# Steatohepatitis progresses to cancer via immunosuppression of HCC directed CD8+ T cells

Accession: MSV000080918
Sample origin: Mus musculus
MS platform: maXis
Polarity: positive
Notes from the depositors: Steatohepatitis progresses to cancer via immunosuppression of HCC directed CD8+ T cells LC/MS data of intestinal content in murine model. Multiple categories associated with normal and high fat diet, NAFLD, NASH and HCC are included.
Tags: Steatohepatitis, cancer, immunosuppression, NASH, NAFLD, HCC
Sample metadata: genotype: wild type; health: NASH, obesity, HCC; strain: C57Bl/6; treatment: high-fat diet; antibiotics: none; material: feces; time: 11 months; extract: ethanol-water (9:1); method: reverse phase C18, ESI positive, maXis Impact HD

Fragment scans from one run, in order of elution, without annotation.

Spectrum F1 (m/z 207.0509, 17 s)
strong (over 10%): m/z 115.0380
weak (up to 10%): m/z 110.0728,116.0407,116.0720,120.0696,141.0351,155.0271,164.9828,189.0761,198.9780

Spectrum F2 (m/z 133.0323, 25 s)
strong (over 10%): m/z 90.0569,133.0327
weak (up to 10%): m/z 76.0015,86.0948,87.0283,90.9492,96.0830,105.0014,114.0863,120.9990

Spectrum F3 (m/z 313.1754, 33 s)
strong (over 10%): m/z 86.0983,123.0453,132.1030,136.0760,165.0547,182.0809,183.0861,311.2952
weak (up to 10%): m/z 119.0508,147.0437

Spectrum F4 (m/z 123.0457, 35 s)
strong (over 10%): m/z 95.0502,123.0460

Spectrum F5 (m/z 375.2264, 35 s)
strong (over 10%): m/z 132.1042,147.1165,201.1241,246.0413,260.1948,375.2263
weak (up to 10%): m/z 86.0986,126.0945,129.1035,130.0863

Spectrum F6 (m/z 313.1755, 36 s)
strong (over 10%): m/z 132.1038,136.0756,147.0463,165.0556,166.0593,182.0806,183.0881,265.2494,311.2985
weak (up to 10%): m/z 247.2470

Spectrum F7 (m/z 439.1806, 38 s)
strong (over 10%): m/z 86.0963,132.1035,155.0936,231.0836,249.0916
weak (up to 10%): m/z 200.9944,258.1384,306.1645,311.1489,335.1790

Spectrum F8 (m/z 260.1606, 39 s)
strong (over 10%): m/z 86.0978,116.9872,130.0503,130.0863,147.0736,147.1151,159.9723,171.1131,177.0118,260.1594

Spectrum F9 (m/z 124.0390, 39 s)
strong (over 10%): m/z 87.9931,124.0362

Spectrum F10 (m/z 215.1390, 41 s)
strong (over 10%): m/z 132.9576,142.9548,150.9691,155.9749,173.9848,191.9694,209.9821,215.1368
weak (up to 10%): m/z 129.1000,197.7794

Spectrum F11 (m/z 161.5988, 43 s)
strong (over 10%): m/z 120.0805,121.0834,153.0840
weak (up to 10%): m/z 98.9762,103.0405,103.0576,132.0793,134.9903,144.9722,154.9640

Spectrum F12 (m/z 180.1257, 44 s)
strong (over 10%): m/z 86.0974,116.9854,139.9653,139.9986,147.1104,157.1315,157.9736,163.0170,175.1175,180.1287

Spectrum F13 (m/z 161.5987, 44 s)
strong (over 10%): m/z 120.0796
weak (up to 10%): m/z 84.0811,98.9755,99.0442,113.9659,121.0739,127.0899,130.1015,132.9651,158.0878

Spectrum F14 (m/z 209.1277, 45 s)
strong (over 10%): m/z 84.0460,86.0981,102.0569,116.0693,175.1179,197.1268,200.1222,209.1254
weak (up to 10%): m/z 158.0970,200.1549

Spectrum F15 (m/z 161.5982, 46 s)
strong (over 10%): m/z 98.9755,116.9857,120.0806
weak (up to 10%): m/z 113.0692,130.0797,132.0798,134.9971,139.0854,142.9586,147.1115

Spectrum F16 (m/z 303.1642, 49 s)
strong (over 10%): m/z 110.0733,116.0732,143.1194,170.0460,186.0869,201.1294,206.9938,257.1366,287.2825,301.1214

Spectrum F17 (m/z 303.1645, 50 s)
strong (over 10%): m/z 110.0719,116.0708,133.0624,143.1180,158.0900,186.0867,186.1283,187.0699,187.1028,293.1593

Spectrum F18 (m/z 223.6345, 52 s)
strong (over 10%): m/z 86.0983,116.9839,129.1055,141.0663,147.1153,158.9921,194.1262,195.0245,205.0566,222.1265

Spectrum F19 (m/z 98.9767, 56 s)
strong (over 10%): m/z 98.9759
weak (up to 10%): m/z 97.9731,99.0772

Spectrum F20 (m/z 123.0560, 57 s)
strong (over 10%): m/z 123.0537
weak (up to 10%): m/z 107.0706,113.9634

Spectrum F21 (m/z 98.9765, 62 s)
strong (over 10%): m/z 98.9770

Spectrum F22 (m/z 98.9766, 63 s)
strong (over 10%): m/z 98.9761
weak (up to 10%): m/z 87.0033

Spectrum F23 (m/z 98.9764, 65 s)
strong (over 10%): m/z 98.9756

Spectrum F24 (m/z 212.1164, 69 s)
strong (over 10%): m/z 109.9981,120.0822,129.1006,130.0880,142.9592,147.1149,166.0886,189.9761,203.1094,212.1139

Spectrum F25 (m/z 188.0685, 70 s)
strong (over 10%): m/z 163.9452,188.0681
weak (up to 10%): m/z 98.9703,113.9501,118.9673,142.0410,156.0784,158.1058,164.9849,165.1147

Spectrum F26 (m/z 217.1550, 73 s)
strong (over 10%): m/z 132.9615,142.9552,150.9683,155.9740,173.9846,174.9864,195.0111,199.1136,217.1529
weak (up to 10%): m/z 156.9742

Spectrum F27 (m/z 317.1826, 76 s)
strong (over 10%): m/z 147.0762,155.0826,200.1048,201.0868,217.1144,229.1195,299.1640,300.1516,315.1750,317.1873

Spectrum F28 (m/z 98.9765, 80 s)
strong (over 10%): m/z 98.9774
weak (up to 10%): m/z 99.1401

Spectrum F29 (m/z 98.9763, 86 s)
strong (over 10%): m/z 97.9703,98.9762
weak (up to 10%): m/z 99.0683

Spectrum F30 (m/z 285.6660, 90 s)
strong (over 10%): m/z 116.0691,131.0795,141.1045,159.0764,169.0982,187.1082,207.1372,244.1680,257.2441,284.1648

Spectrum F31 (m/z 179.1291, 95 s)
strong (over 10%): m/z 86.0982,129.1016,147.1158,179.1288
weak (up to 10%): m/z 84.0792,130.0850,147.0913,151.0947,152.0264,155.9802

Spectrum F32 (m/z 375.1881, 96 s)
strong (over 10%): m/z 118.0874,129.1045,175.1221,200.1023,241.0846,355.1965,357.1739,373.2216,373.2567,375.1849

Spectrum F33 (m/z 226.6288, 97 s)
strong (over 10%): m/z 84.0824,98.9772,120.0817,130.0849,175.1180,207.1130
weak (up to 10%): m/z 129.1018,147.1154,158.0152,218.1518

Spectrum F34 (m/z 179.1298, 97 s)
strong (over 10%): m/z 86.0979,119.0496,147.1176,179.1263
weak (up to 10%): m/z 84.0790,116.0906,124.0862,130.0857,143.0142,176.1174

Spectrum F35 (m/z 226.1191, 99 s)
strong (over 10%): m/z 120.0819,129.1038,175.1214,217.1137,226.1194
weak (up to 10%): m/z 84.0458,113.0748,116.0733,121.0863,207.1126

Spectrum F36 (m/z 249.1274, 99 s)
strong (over 10%): m/z 84.0823,120.0799,126.0549,129.1040,144.0653,150.0601,204.0877,223.1536,244.1697,249.1255

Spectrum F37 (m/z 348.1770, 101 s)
strong (over 10%): m/z 86.0982,148.0596,173.1263,201.1229,228.1348,231.0932,329.1791,340.6784,346.2058,348.1745

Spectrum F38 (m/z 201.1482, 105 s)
strong (over 10%): m/z 86.0981,116.0698,175.1192,201.1478
weak (up to 10%): m/z 87.0996,98.9765,130.0990,156.1111,158.0917,199.1788

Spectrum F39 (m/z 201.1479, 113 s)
strong (over 10%): m/z 86.0981,175.1189,201.1483
weak (up to 10%): m/z 87.1008,98.9777,112.0881,116.0712,130.0975,158.0935,199.1805

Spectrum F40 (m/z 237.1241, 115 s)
strong (over 10%): m/z 86.0979,120.0824,147.1144,166.0869,167.0886,175.1224,237.1224
weak (up to 10%): m/z 130.0875,187.1108,201.1248

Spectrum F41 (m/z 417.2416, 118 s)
strong (over 10%): m/z 86.0976,129.1020,147.1145,215.1398,217.1173,406.2227,406.7169,415.2236,415.7292,417.2453

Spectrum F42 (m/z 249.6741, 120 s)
strong (over 10%): m/z 86.0981,175.1194,199.1802,227.1759
weak (up to 10%): m/z 87.1022,115.0901,116.0708,158.0938,176.1227,200.1838

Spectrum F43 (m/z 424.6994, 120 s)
strong (over 10%): m/z 86.0980,120.0815,191.1191,219.1132,255.1422,343.2047,424.7010
weak (up to 10%): m/z 121.0848,288.0835,423.1918

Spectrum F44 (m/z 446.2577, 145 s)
strong (over 10%): m/z 86.0979,110.0726,132.1039,136.0762,199.1796,243.1319,278.1177,327.1367,444.2835,446.2566

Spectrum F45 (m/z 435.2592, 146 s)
strong (over 10%): m/z 86.0980,185.1655,199.1084,213.1600,227.1031,329.1831,329.6844,435.2607
weak (up to 10%): m/z 214.1621,433.2436

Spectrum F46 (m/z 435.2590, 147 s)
strong (over 10%): m/z 86.0980,185.1650,213.1596,227.1023,329.1831,329.6845,435.2601
weak (up to 10%): m/z 214.1615,330.1855,433.2628

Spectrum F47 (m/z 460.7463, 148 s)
strong (over 10%): m/z 86.0983,120.0797,136.0776,147.1137,157.1331,173.1296,185.1280,229.1208,247.0738,460.7495

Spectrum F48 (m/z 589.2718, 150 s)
strong (over 10%): m/z 86.0996,157.1330,185.1284,215.1374,260.0875,373.1761,586.2638,586.7621,587.3440,589.2742

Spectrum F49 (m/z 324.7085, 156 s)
strong (over 10%): m/z 84.0830,86.0982,120.0819,129.1027,191.1185,199.1811,204.1353,227.1764,275.1707,324.7096

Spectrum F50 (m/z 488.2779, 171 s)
strong (over 10%): m/z 86.0979,129.1050,136.0752,183.1489,187.1088,233.1680,243.1349,357.1757,486.2629,488.2802

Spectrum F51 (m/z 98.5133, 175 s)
strong (over 10%): m/z 82.9987,87.0062,88.0070,90.9506

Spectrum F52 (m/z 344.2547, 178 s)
strong (over 10%): m/z 86.0978,116.1066,130.0828,185.1648,196.1388,213.1599,214.1649,227.1361,231.1707,344.2499

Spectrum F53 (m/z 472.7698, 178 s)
strong (over 10%): m/z 86.0975,242.1499,428.2614,472.7711
weak (up to 10%): m/z 169.1333,175.1191,352.2014,370.2067,408.7389,429.2629

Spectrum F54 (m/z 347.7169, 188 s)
strong (over 10%): m/z 86.0978,110.0726,132.1025,203.1397,223.1549,251.1489,282.1699,302.1627
weak (up to 10%): m/z 178.1341,344.1679

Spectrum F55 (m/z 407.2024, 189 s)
strong (over 10%): m/z 86.0980,120.0819,129.1035,155.0811,159.0943,207.1094,235.1070,407.2032
weak (up to 10%): m/z 104.0527,398.6967

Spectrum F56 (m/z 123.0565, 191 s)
strong (over 10%): m/z 123.0563
weak (up to 10%): m/z 104.0128,105.0739,110.0311,113.9638,116.9689

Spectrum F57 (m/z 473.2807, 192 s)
strong (over 10%): m/z 86.0978,120.0816,143.1180,171.1129,229.1546,314.6928,318.1805,388.2278,388.7299,473.2810

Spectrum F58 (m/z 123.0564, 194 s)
strong (over 10%): m/z 113.9635,123.0576
weak (up to 10%): m/z 113.9468

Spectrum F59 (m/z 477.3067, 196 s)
strong (over 10%): m/z 86.0980,155.0822,199.1806,227.1756,228.1790,284.1247,340.2604,364.2232,397.2079,477.3067

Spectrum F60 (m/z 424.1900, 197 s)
strong (over 10%): m/z 86.0978,120.0821,180.1024,181.1062,227.1765,303.1712,304.1703
weak (up to 10%): m/z 196.1350,219.0851,424.1963

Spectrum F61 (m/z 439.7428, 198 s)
strong (over 10%): m/z 86.0990,110.0701,120.0812,136.0783,175.0724,175.1171,213.1601,215.1381,227.1766,274.1036

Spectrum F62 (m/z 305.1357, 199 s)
strong (over 10%): m/z 180.1021,305.1344
weak (up to 10%): m/z 110.0681,121.0881,130.0879,143.0435,147.0446,192.9219,257.1874,259.2017

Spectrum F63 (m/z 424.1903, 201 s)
strong (over 10%): m/z 86.0975,124.0764,180.1029,181.1046,303.1706,304.1773,424.1916
weak (up to 10%): m/z 299.1092,401.1458,421.2534

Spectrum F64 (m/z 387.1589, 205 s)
strong (over 10%): m/z 180.1022,181.1066,305.1861
weak (up to 10%): m/z 126.0907,134.0986,306.1885

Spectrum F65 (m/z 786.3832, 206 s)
strong (over 10%): m/z 215.1390,233.1300,247.1394,576.2418,783.3964,784.3444,786.3802
weak (up to 10%): m/z 136.0760,171.1123,690.3076

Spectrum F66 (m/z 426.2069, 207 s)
strong (over 10%): m/z 180.1022,181.1059,305.1855,306.1892
weak (up to 10%): m/z 86.0978,120.0800,126.0928,138.0929,424.1876,426.2061

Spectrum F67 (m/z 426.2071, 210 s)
strong (over 10%): m/z 86.0988,175.1178,180.1041,227.1807,305.1767,335.2383,353.2439,354.2480,371.2600,389.2683

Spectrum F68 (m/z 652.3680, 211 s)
strong (over 10%): m/z 86.0990,120.0815,136.0772,215.1403,245.1363,648.9666,650.0052,650.3079,650.3651,650.8394

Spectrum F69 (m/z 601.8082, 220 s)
strong (over 10%): m/z 86.0979,120.0805,136.0749,183.0744,199.1811,201.1242,229.1179,244.1641,599.2963,601.8074

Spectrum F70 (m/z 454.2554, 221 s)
strong (over 10%): m/z 86.0970,110.0724,120.0822,183.1485,213.1581,233.1681,245.1832,261.1593,324.1818,454.2622

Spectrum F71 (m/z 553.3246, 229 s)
strong (over 10%): m/z 120.0806,132.0803,157.0987,217.1346,245.1302,256.1664,425.7455,550.8155,551.3132,553.3197

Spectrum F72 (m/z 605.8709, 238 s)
strong (over 10%): m/z 86.0978,120.0822,172.0706,199.1835,227.1565,229.1596,529.2932,602.6197,603.2680,605.8703

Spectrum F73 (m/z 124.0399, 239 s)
strong (over 10%): m/z 124.0402
weak (up to 10%): m/z 80.0509

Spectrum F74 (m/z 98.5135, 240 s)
strong (over 10%): m/z 78.0013,79.0185,86.0081,87.0051,90.0062,96.0102

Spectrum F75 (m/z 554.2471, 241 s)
strong (over 10%): m/z 86.0975,500.2102,518.2334,536.2307,554.2467
weak (up to 10%): m/z 129.1008,147.1151,201.1251,215.1357,519.2320

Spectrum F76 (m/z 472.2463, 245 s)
strong (over 10%): m/z 124.0772,180.1034,181.1049,199.1829,227.1687,303.1698,347.1561,370.1937,451.1661,472.2434

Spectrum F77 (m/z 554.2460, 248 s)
strong (over 10%): m/z 86.0975,500.2167,518.2234,531.5041,536.2347,552.6401,554.2461
weak (up to 10%): m/z 120.0832,136.0789,200.1395

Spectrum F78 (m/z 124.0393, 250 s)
strong (over 10%): m/z 124.0409
weak (up to 10%): m/z 84.9604

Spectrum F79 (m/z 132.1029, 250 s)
strong (over 10%): m/z 86.0980,132.1027
weak (up to 10%): m/z 74.9402,120.0214

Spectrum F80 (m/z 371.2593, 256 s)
strong (over 10%): m/z 193.1158,217.1244,222.1162,251.1113,283.1554,315.1868,353.2472,354.2521,369.2301,371.2564

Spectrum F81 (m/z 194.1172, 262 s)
strong (over 10%): m/z 135.0441,151.0386,188.0777,194.1196
weak (up to 10%): m/z 98.9764,120.0827,134.9483,139.0514,146.9723,170.9602

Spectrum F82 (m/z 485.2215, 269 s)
strong (over 10%): m/z 86.0979,209.1314,311.2074,333.2216,351.2328,369.2426,370.2442,387.2527,388.2555
weak (up to 10%): m/z 485.2203

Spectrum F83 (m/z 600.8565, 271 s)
strong (over 10%): m/z 147.1143,187.0724,244.0926,357.1810,547.3278,600.8570
weak (up to 10%): m/z 86.0982,141.0667,329.1826,541.2990

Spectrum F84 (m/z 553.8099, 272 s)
strong (over 10%): m/z 86.0979,129.1016,201.1226,229.1127,258.1403,444.7288,460.9424,472.2756,492.7605,549.3021

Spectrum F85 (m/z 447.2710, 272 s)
strong (over 10%): m/z 86.0980,253.1915,353.2449,445.2445,447.2724
weak (up to 10%): m/z 157.1007,222.1242,271.2069,289.2227,445.1999

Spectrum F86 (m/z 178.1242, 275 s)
strong (over 10%): m/z 97.9912,107.0868,119.0493,178.1215
weak (up to 10%): m/z 150.0197,155.9706

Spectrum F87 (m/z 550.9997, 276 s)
strong (over 10%): m/z 86.0976,110.0721,131.0835,159.0788,260.1950,282.1165,524.2374,526.9952,545.3317,551.0009

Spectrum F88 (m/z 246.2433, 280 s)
strong (over 10%): m/z 142.0146,180.0765,193.9871,208.1499,226.0927,232.9588,246.2452
weak (up to 10%): m/z 143.9942,164.9695,204.0198

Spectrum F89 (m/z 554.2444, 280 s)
strong (over 10%): m/z 86.1000,215.1370,341.2077,518.2158,536.2377,554.2468
weak (up to 10%): m/z 502.2774,519.5162,551.3257,552.5734

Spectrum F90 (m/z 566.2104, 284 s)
strong (over 10%): m/z 409.2068,427.2140,428.2189,445.2271,446.2293,525.1839,543.1938,544.1910
weak (up to 10%): m/z 371.2603,545.1877

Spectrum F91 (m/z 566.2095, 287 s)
strong (over 10%): m/z 120.0831,409.2027,427.2144,445.2281,525.1877,526.1977,527.1907,543.1943,563.2986,564.3131

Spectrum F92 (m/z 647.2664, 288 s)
strong (over 10%): m/z 199.1485,353.2433,355.2647,529.2112,531.2913,549.2986,550.2864,567.3314,645.3344,647.2635

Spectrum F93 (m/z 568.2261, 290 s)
strong (over 10%): m/z 393.2110,411.2213,429.2309,447.2417,509.1899,527.2000,528.2050,545.2098,546.2111
weak (up to 10%): m/z 412.2227

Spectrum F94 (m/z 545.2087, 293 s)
strong (over 10%): m/z 355.2648,393.2102,411.2215,429.2392,429.3113,447.2499,451.3213,527.2037,528.2075,545.2123

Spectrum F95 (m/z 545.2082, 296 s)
strong (over 10%): m/z 355.2646,373.2732,393.2144,411.2221,429.3018,430.3033,498.4902,507.4947,527.2004,545.2097

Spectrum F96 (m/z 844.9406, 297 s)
strong (over 10%): m/z 201.1221,219.1331,328.1834,329.1815,355.2641,642.2869,672.3531,689.3903,808.0060,844.9362

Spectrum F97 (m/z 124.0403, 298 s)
strong (over 10%): m/z 123.0544,124.0397,124.0838
weak (up to 10%): m/z 123.0202,124.0645

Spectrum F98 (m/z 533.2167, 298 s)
strong (over 10%): m/z 142.9395,156.0759,362.2258,394.2142,411.2203,511.2631,512.3456,530.3626,531.2556,533.2197

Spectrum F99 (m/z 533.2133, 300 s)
strong (over 10%): m/z 142.9383,270.1955,345.1797,360.1313,362.2335,417.2373,445.2203,511.2557,530.7144,533.2142

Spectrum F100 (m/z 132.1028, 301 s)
strong (over 10%): m/z 86.0243,86.0977,113.9670,122.0215,132.1037
